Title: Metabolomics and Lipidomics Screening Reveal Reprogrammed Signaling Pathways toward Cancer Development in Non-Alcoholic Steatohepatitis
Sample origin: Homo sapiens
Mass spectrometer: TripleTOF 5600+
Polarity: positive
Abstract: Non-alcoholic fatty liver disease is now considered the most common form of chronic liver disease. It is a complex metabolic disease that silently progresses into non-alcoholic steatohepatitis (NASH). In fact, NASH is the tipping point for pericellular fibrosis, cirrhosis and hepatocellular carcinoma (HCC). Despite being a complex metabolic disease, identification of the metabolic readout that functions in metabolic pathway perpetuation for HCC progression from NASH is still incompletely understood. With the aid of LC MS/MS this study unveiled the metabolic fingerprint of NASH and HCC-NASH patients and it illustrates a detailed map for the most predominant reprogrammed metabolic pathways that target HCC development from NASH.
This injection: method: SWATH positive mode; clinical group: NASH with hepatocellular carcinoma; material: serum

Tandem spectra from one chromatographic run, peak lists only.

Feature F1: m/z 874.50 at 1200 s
864.627(1.00), 870.520(0.73), 866.530(0.71),
855.552(0.66), 872.547(0.64), 857.559(0.47),
854.559(0.46), 603.542(0.42), 869.690(0.40),
865.629(0.35), 852.530(0.35), 853.516(0.35),
599.513(0.33), 863.610(0.33), 869.516(0.32),
577.532(0.32), 851.575(0.31), 622.543(0.31),
868.533(0.31), 519.285(0.30), 503.319(0.29),
525.266(0.28)

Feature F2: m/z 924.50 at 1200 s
906.670(1.00), 908.637(0.80), 907.635(0.80),
905.534(0.67), 466.331(0.61), 913.506(0.58),
910.596(0.56), 922.646(0.50), 549.282(0.49),
908.704(0.49), 912.610(0.49), 914.705(0.47),
917.608(0.44), 541.279(0.42), 909.650(0.40),
907.482(0.40), 527.279(0.40), 627.541(0.40),
905.001(0.39), 525.261(0.38), 918.614(0.37),
918.519(0.36)

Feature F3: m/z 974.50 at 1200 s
503.313(1.00), 505.324(0.95), 525.284(0.94),
563.221(0.70), 962.561(0.67), 957.632(0.63),
504.314(0.62), 965.620(0.60), 951.424(0.59),
964.496(0.52), 963.640(0.50), 961.617(0.48),
519.306(0.48), 964.622(0.47), 506.322(0.44),
966.524(0.43), 485.340(0.43), 539.233(0.42),
501.310(0.42), 954.598(0.40), 961.492(0.37),
958.133(0.35)

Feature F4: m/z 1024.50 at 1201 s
1004.618(1.00), 1020.631(0.93), 563.205(0.93),
1010.713(0.79), 1001.617(0.79), 543.285(0.71),
1010.588(0.70), 1007.668(0.69), 1011.580(0.61),
547.227(0.60), 1006.586(0.57), 562.317(0.57),
503.313(0.49), 1013.497(0.48), 1013.636(0.45),
1017.684(0.42), 1012.643(0.41), 1005.524(0.41),
569.319(0.40), 1014.613(0.38), 541.279(0.38),
1011.475(0.35)

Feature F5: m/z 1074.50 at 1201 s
1064.614(1.00), 1055.692(0.83), 1071.643(0.69),
1065.557(0.63), 1063.581(0.59), 1069.608(0.57),
1058.735(0.57), 1051.576(0.57), 1063.697(0.54),
1062.625(0.52), 1067.538(0.50), 1053.607(0.46),
1051.406(0.46), 1068.651(0.44), 588.334(0.44),
697.526(0.44), 547.225(0.42), 1060.615(0.42),
1055.562(0.42), 1061.543(0.40), 1067.629(0.37),
563.214(0.36)

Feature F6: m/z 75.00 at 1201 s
59.050(1.00), 61.029(0.15), 53.002(0.10),
69.044(0.09), 53.038(0.06), 70.067(0.05),
60.047(0.04), 51.022(0.04), 72.082(0.04),
58.069(0.03), 56.048(0.03)

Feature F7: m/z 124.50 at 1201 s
118.086(1.00), 58.066(0.82), 59.049(0.61),
65.039(0.37), 121.027(0.37), 73.065(0.30),
59.072(0.28), 122.095(0.27), 72.080(0.24),
109.010(0.16), 55.053(0.15), 119.086(0.14),
109.075(0.14), 91.054(0.12), 93.035(0.11),
111.079(0.10), 77.039(0.10), 93.054(0.10),
108.081(0.09), 118.063(0.07), 60.052(0.07),
70.064(0.06)

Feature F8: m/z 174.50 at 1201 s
158.154(1.00), 149.023(0.49), 135.043(0.20),
102.090(0.18), 93.068(0.15), 170.098(0.14),
160.093(0.12), 121.098(0.12), 162.117(0.12),
73.063(0.12), 81.069(0.12), 135.096(0.11),
152.143(0.11), 79.054(0.11), 117.060(0.10),
57.068(0.10), 121.029(0.10), 91.053(0.10),
163.119(0.10), 55.054(0.09), 159.158(0.09),
77.038(0.09)

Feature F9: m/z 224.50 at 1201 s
149.024(1.00), 205.159(0.52), 217.110(0.22),
220.188(0.20), 159.067(0.18), 207.170(0.16),
204.145(0.14), 150.028(0.14), 145.103(0.14),
206.162(0.13), 189.119(0.13), 141.001(0.12),
158.025(0.12), 119.087(0.12), 135.118(0.11),
133.097(0.11), 95.085(0.11), 91.057(0.11),
177.123(0.11), 214.095(0.11), 57.069(0.11),
155.069(0.10)

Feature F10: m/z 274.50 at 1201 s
149.023(1.00), 150.028(0.15), 205.085(0.07),
121.027(0.04), 256.302(0.04), 57.068(0.03)

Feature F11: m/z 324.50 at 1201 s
285.240(1.00), 197.926(1.00), 304.295(0.48),
281.244(0.40), 303.247(0.34), 309.240(0.33),
301.136(0.32), 321.243(0.31), 147.078(0.30),
317.111(0.29), 300.349(0.28), 321.901(0.27),
277.216(0.26), 286.244(0.25), 307.250(0.24),
211.205(0.21), 293.870(0.21), 311.267(0.19),
295.221(0.18), 112.893(0.17), 291.226(0.16),
282.249(0.16)

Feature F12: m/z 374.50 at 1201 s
331.264(1.00), 149.023(0.67), 349.276(0.52),
199.924(0.41), 350.279(0.24), 351.930(0.22),
355.255(0.18), 367.286(0.17), 313.254(0.16),
370.296(0.16), 163.073(0.15), 337.275(0.15),
201.920(0.15), 363.254(0.15), 332.268(0.15),
323.898(0.14), 343.261(0.14), 227.129(0.14),
319.267(0.14), 171.115(0.14), 371.317(0.13),
345.276(0.13)

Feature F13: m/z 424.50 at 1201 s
413.339(1.00), 403.332(0.96), 391.289(0.95),
223.168(0.88), 373.273(0.73), 331.262(0.70),
401.311(0.69), 405.240(0.68), 406.263(0.61),
355.263(0.60), 413.263(0.59), 411.324(0.58),
387.324(0.54), 389.340(0.54), 419.315(0.53),
393.299(0.52), 405.336(0.47), 357.281(0.47),
375.287(0.46), 345.279(0.44), 407.300(0.43),
327.264(0.35)

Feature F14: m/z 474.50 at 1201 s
463.339(1.00), 466.330(0.97), 447.343(0.90),
465.352(0.86), 429.335(0.85), 445.328(0.77),
449.359(0.71), 411.324(0.68), 431.349(0.64),
467.347(0.59), 413.338(0.51), 464.346(0.44),
427.318(0.44), 448.342(0.39), 461.322(0.38),
403.335(0.37), 415.332(0.31), 441.324(0.30),
433.337(0.29), 450.359(0.28), 432.352(0.27),
401.335(0.27)

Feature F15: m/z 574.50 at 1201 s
551.381(1.00), 567.343(0.98), 571.335(0.95),
550.383(0.80), 559.393(0.78), 569.315(0.73),
552.395(0.69), 555.360(0.58), 563.210(0.55),
519.400(0.54), 557.368(0.54), 563.326(0.47),
562.326(0.47), 560.386(0.42), 561.329(0.42),
572.344(0.40), 553.396(0.39), 473.319(0.35),
184.072(0.32), 550.624(0.29), 533.378(0.28),
565.341(0.27)

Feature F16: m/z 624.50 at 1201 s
610.183(1.00), 621.397(0.88), 605.380(0.71),
611.344(0.67), 611.182(0.67), 613.323(0.64),
355.072(0.63), 601.430(0.59), 603.406(0.56),
612.173(0.56), 622.411(0.42), 618.432(0.41),
619.393(0.37), 616.173(0.37), 617.418(0.37),
600.461(0.36), 607.448(0.35), 609.449(0.33),
615.417(0.33), 606.353(0.31), 607.366(0.29),
356.070(0.27)

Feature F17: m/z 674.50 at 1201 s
184.074(1.00), 665.427(0.43), 666.455(0.32),
667.438(0.29), 661.404(0.27), 653.444(0.21),
663.420(0.21), 664.432(0.14), 659.385(0.13),
655.394(0.12), 185.076(0.11), 670.474(0.11),
657.391(0.11), 662.401(0.09), 654.450(0.09),
671.424(0.09), 503.304(0.09), 651.451(0.08),
668.448(0.08), 660.420(0.08), 658.491(0.07),
672.474(0.07)

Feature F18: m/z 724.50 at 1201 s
713.503(1.00), 184.074(0.74), 709.451(0.61),
714.500(0.51), 711.476(0.29), 710.460(0.26),
703.573(0.23), 654.426(0.19), 715.495(0.17),
716.517(0.16), 705.434(0.14), 705.573(0.12),
702.467(0.12), 706.545(0.12), 701.399(0.12),
717.443(0.11), 701.551(0.10), 718.557(0.10),
719.371(0.10), 704.575(0.10), 717.544(0.10),
705.314(0.09)

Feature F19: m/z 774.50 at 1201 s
184.072(1.00), 756.547(0.36), 758.573(0.28),
753.469(0.25), 760.563(0.22), 757.548(0.20),
770.500(0.16), 767.551(0.13), 768.528(0.12),
759.569(0.11), 772.521(0.11), 766.524(0.11),
761.587(0.10), 754.475(0.10), 771.488(0.10),
755.496(0.09), 185.071(0.09), 759.208(0.09),
577.484(0.09), 758.223(0.08), 761.233(0.06),
754.533(0.06)

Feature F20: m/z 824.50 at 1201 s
806.561(1.00), 820.519(0.90), 807.566(0.50),
821.527(0.47), 804.545(0.38), 808.566(0.35),
184.073(0.34), 805.555(0.27), 822.517(0.22),
761.449(0.18), 810.555(0.15), 814.543(0.14),
809.562(0.11), 812.543(0.11), 762.449(0.08),
818.504(0.08), 801.431(0.08), 819.493(0.07),
809.466(0.07), 802.546(0.07), 803.462(0.06),
811.410(0.06)

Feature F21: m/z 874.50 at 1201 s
864.623(1.00), 859.582(1.00), 869.545(0.97),
863.569(0.78), 854.580(0.60), 856.573(0.59),
855.485(0.57), 868.480(0.52), 857.555(0.50),
870.512(0.47), 868.599(0.46), 867.585(0.44),
862.541(0.43), 599.500(0.43), 853.605(0.40),
850.564(0.37), 871.068(0.36), 603.535(0.36),
858.612(0.36), 505.320(0.35), 503.303(0.35),
858.506(0.35)

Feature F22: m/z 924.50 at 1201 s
908.645(1.00), 906.664(0.82), 901.531(0.72),
907.671(0.57), 921.503(0.48), 915.588(0.44),
907.550(0.40), 902.515(0.40), 913.525(0.37),
919.588(0.32), 917.486(0.30), 461.337(0.29),
914.897(0.29), 904.584(0.29), 905.574(0.29),
902.712(0.29), 903.461(0.28), 906.509(0.28),
466.331(0.28), 674.401(0.26), 545.325(0.26),
909.647(0.25)

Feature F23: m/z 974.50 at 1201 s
955.574(1.00), 503.320(0.99), 487.341(0.92),
953.552(0.87), 950.603(0.78), 965.594(0.76),
563.206(0.73), 956.540(0.71), 529.343(0.68),
971.560(0.68), 956.197(0.66), 957.646(0.63),
501.300(0.61), 966.622(0.61), 526.283(0.60),
953.644(0.58), 525.294(0.55), 515.266(0.54),
964.486(0.53), 954.544(0.52), 519.313(0.50),
963.667(0.50)

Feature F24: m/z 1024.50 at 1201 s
1018.593(1.00), 563.205(0.97), 527.292(0.77),
1007.600(0.70), 547.209(0.68), 1005.627(0.63),
1017.607(0.63), 1004.584(0.62), 1022.548(0.59),
1011.630(0.59), 1009.646(0.58), 1006.645(0.56),
543.252(0.55), 1012.309(0.54), 567.310(0.53),
1012.662(0.52), 1012.459(0.50), 557.267(0.50),
531.245(0.49), 541.282(0.47), 575.384(0.46),
1001.677(0.44)

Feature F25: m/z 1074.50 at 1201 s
1071.575(1.00), 1070.600(0.81), 1063.650(0.75),
1056.659(0.72), 1065.563(0.72), 1072.568(0.68),
1051.607(0.63), 1069.612(0.59), 1059.677(0.59),
1060.656(0.58), 1062.598(0.58), 547.226(0.58),
1056.499(0.57), 1055.665(0.54), 546.327(0.52),
1052.577(0.49), 1074.501(0.45), 1072.817(0.45),
1068.510(0.45), 1054.755(0.45), 697.517(0.44),
547.352(0.41)

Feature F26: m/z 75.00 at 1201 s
59.050(1.00), 60.051(0.11), 53.003(0.11),
69.045(0.10), 70.065(0.07), 61.027(0.04),
53.039(0.04), 60.080(0.04), 57.035(0.04)

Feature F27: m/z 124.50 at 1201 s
118.086(1.00), 58.065(0.56), 59.048(0.55),
121.027(0.49), 65.038(0.40), 73.065(0.35),
59.072(0.25), 72.080(0.19), 108.083(0.18),
121.088(0.15), 79.054(0.13), 119.084(0.12),
91.054(0.12), 120.080(0.12), 77.038(0.11),
122.095(0.11), 55.053(0.10), 89.058(0.10),
93.057(0.10), 109.011(0.10), 67.054(0.10),
96.076(0.09)

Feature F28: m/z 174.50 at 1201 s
158.155(1.00), 149.025(0.39), 135.046(0.18),
162.111(0.14), 152.144(0.13), 77.038(0.13),
57.070(0.13), 163.124(0.12), 150.029(0.12),
117.067(0.11), 171.148(0.11), 167.107(0.10),
102.091(0.10), 133.065(0.10), 91.057(0.10),
72.045(0.09), 145.105(0.09), 73.067(0.09),
107.052(0.08), 149.117(0.08), 156.093(0.08),
65.038(0.08)

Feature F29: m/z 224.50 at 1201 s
149.023(1.00), 205.158(0.89), 217.106(0.28),
220.183(0.27), 206.162(0.22), 159.064(0.18),
111.117(0.17), 79.053(0.17), 145.098(0.17),
95.084(0.17), 93.068(0.15), 147.117(0.15),
203.147(0.15), 131.087(0.14), 107.083(0.14),
155.069(0.14), 207.164(0.14), 141.000(0.13),
91.052(0.13), 214.088(0.12), 177.125(0.12),
121.101(0.12)

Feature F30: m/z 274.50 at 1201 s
149.023(1.00), 150.026(0.12), 205.084(0.06),
256.300(0.05), 121.026(0.03), 57.069(0.03)
